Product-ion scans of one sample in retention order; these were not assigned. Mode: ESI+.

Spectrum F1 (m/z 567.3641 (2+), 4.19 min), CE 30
123.1168 <0.21>
144.7065 <0.07>
173.9790 <0.07>
202.1069 <0.41>
284.1829 <0.10>
284.6817 <0.07>
285.1823 <0.11>
325.7222 <0.10>
384.7353 <0.11>
397.3426 <0.07>
425.7752 <0.23>
426.2742 <0.22>
526.3217 <0.44>
526.8240 <0.39>
567.3642 <1.00>
1011.6172 <0.07>

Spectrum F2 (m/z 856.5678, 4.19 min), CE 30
124.9994 <0.03>
184.0732 <1.00>
185.0764 <0.04>
673.4438 <0.02>

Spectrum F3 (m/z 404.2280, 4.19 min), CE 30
88.1121 <1.00>
109.1020 <0.49>

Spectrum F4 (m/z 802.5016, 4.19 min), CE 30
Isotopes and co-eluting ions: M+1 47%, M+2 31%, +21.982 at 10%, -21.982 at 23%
86.0965 <0.03>
184.0732 <1.00>
185.0772 <0.03>

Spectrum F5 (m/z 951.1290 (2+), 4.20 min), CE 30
166.1590 <0.13>
184.1693 <0.62>
202.1078 <0.12>
285.1802 <0.12>
302.1968 <0.09>
385.2700 <0.17>
658.9470 <0.10>
759.4966 <0.11>
759.9943 <0.12>
800.5321 <0.17>
801.0369 <0.21>
801.5326 <0.10>
901.5829 <0.12>
951.1287 <1.00>
952.6297 <0.11>
1434.9218 <0.09>
1435.8986 <0.13>
1719.1055 <0.09>

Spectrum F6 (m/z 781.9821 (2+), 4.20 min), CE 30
166.1586 <0.11>
184.0732 <0.54>
202.1071 <0.21>
216.1228 <1.00>
284.1865 <0.12>
285.1814 <0.14>
298.2016 <0.24>
391.7430 <0.16>
485.2856 <0.13>
499.3024 <0.15>
533.3326 <0.19>
533.8340 <0.14>
574.3717 <0.11>
674.9233 <0.13>
781.9839 <0.57>
982.5873 <0.14>
1265.7572 <0.14>
1266.7697 <0.13>

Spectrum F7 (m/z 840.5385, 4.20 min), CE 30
124.9996 <0.02>
184.0733 <1.00>

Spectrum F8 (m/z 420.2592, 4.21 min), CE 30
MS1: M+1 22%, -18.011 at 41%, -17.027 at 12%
59.0603 <0.75>
97.0648 <0.80>
184.0732 <1.00>
347.6806 <0.47>

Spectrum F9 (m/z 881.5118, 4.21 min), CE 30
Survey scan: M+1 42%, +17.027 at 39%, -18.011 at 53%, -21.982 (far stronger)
116.9312 <0.02>
123.0623 <0.02>
125.0005 <0.03>
146.9817 <0.11>
184.0734 <1.00>
185.0772 <0.08>
612.3795 <0.05>
651.3988 <0.13>
652.4060 <0.39>
680.4413 <0.05>
697.4503 <0.05>
698.4471 <0.30>
699.4638 <0.03>
775.3943 <0.05>
776.4001 <0.20>
821.4622 <0.02>
822.4520 <0.07>
835.4725 <0.09>

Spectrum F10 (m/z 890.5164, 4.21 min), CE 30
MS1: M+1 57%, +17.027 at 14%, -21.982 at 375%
125.0001 <0.02>
184.0731 <1.00>
185.0772 <0.03>
707.4803 <0.03>

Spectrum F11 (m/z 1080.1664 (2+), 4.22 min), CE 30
166.1597 <0.21>
184.1703 <0.30>
202.1072 <0.30>
216.1231 <0.64>
284.1882 <0.12>
285.1824 <0.27>
298.2013 <0.18>
367.2601 <0.10>
385.2685 <0.19>
429.2190 <0.10>
499.3033 <0.15>
831.5183 <0.10>
832.0210 <0.12>
873.0652 <0.10>
930.0727 <0.10>
973.1027 <0.16>
973.6135 <0.16>
1080.1782 <1.00>

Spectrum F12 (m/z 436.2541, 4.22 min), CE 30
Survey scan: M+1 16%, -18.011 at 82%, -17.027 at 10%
54.0019 <0.85>
72.8980 <0.77>
74.0965 <1.00>
99.0438 <0.77>
422.2819 <0.91>

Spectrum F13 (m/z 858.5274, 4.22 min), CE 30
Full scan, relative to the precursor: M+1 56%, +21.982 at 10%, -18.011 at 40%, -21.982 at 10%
124.9996 <0.03>
184.0733 <1.00>

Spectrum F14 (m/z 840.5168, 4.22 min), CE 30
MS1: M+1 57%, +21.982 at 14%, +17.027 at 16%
124.9995 <0.02>
184.0733 <1.00>

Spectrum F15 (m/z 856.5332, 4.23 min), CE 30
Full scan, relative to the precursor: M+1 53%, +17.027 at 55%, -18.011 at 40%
124.9997 <0.02>
184.0732 <1.00>
185.0762 <0.03>
673.4402 <0.03>

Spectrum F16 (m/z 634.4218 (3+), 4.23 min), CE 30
184.0731 <0.47>
184.1693 <0.30>
202.1067 <0.17>
325.7229 <0.16>
334.7271 <0.18>
375.7663 <0.24>
376.2677 <0.14>
426.2748 <0.13>
476.3182 <0.41>
476.8177 <0.31>
485.2846 <0.13>
534.0269 <0.16>
534.3564 <0.14>
601.0583 <0.12>
601.3940 <0.17>
634.4204 <1.00>
868.5495 <0.32>
869.5561 <0.19>

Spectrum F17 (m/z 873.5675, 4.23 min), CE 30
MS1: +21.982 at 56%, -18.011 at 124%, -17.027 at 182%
124.9997 <0.03>
184.0732 <1.00>
185.0764 <0.06>
186.0773 <0.02>
691.4536 <0.07>
815.4462 <0.03>

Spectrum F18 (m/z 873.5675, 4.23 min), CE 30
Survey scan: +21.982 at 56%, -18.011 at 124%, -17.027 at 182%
125.0000 <0.02>
184.0732 <1.00>
185.0760 <0.10>
186.0792 <0.03>
691.4590 <0.03>
873.5721 <0.02>

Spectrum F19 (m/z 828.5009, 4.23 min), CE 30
124.9998 <0.02>
184.0732 <1.00>
185.0766 <0.03>
645.4426 <0.02>

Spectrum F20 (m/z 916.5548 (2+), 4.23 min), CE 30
184.0732 <1.00>
185.0757 <0.02>
598.3033 <0.02>
617.9042 <0.02>
916.5590 <0.05>

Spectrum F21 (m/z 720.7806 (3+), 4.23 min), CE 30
184.0735 <1.00>
184.1720 <0.09>
202.1078 <0.27>
216.1227 <0.34>
284.1866 <0.10>
285.1833 <0.11>
325.7207 <0.08>
426.2749 <0.09>
476.3168 <0.10>
485.2874 <0.13>
533.3331 <0.11>
582.3826 <0.09>
649.4106 <0.10>
720.7847 <0.48>
931.5605 <0.12>
989.6018 <0.10>
1126.6321 <0.09>
1409.7921 <0.09>

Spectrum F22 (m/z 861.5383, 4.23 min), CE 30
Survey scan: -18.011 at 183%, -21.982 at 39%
124.9999 <0.02>
184.0732 <1.00>
185.0767 <0.15>
186.0785 <0.04>
679.4348 <0.06>

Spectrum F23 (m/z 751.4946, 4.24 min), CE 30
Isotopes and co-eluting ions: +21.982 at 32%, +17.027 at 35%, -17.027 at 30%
86.0966 <0.03>
184.0731 <1.00>
185.0776 <0.02>

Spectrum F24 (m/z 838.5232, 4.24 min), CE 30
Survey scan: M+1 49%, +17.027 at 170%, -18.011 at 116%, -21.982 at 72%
184.0732 <1.00>
185.0767 <0.03>
655.4396 <0.06>
838.5244 <0.02>

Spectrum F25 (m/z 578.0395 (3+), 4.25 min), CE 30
184.1692 <0.18>
202.1072 <0.33>
216.1229 <0.47>
284.1855 <0.18>
284.6832 <0.29>
285.1835 <0.19>
325.7224 <0.15>
334.7275 <0.23>
375.7668 <0.14>
391.7435 <0.25>
476.3171 <0.19>
485.2858 <0.20>
506.6660 <0.26>
507.0001 <0.21>
507.3343 <0.13>
578.0396 <1.00>
585.3749 <0.17>
699.4057 <0.13>

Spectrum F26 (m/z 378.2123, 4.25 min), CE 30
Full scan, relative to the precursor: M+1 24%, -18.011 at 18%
57.0334 <0.44>
71.0489 <0.34>
97.0648 <0.74>
99.0441 <1.00>
101.0592 <0.35>
113.0601 <0.45>
184.0738 <0.67>
326.8052 <0.33>

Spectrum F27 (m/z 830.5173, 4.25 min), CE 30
184.0732 <1.00>
185.0756 <0.03>

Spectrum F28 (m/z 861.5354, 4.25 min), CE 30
124.9997 <0.02>
184.0732 <1.00>
185.0768 <0.06>
186.0774 <0.02>
679.4386 <0.17>
803.4370 <0.03>

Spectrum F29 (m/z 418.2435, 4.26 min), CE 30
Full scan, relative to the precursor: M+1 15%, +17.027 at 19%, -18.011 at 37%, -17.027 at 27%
67.5705 <0.47>
88.1121 <1.00>
100.0466 <0.49>
113.6041 <0.47>
212.1619 <0.57>

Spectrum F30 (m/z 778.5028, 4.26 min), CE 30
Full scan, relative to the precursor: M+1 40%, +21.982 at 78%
86.0964 <0.04>
184.0732 <1.00>
185.0783 <0.03>

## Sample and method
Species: Caenorhabditis elegans
Mass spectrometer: Thermo Orbitrap ID-X Tribrid
Study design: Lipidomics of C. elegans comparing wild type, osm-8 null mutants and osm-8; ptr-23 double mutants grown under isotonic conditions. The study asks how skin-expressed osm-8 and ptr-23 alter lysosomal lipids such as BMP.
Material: whole worms (day 1 adults)
Method: positive mode lipidomics, C18
Time: day 1 adult
Genotype: wild type
Medium: NGM plates with OP50, 51 mM NaCl
Study: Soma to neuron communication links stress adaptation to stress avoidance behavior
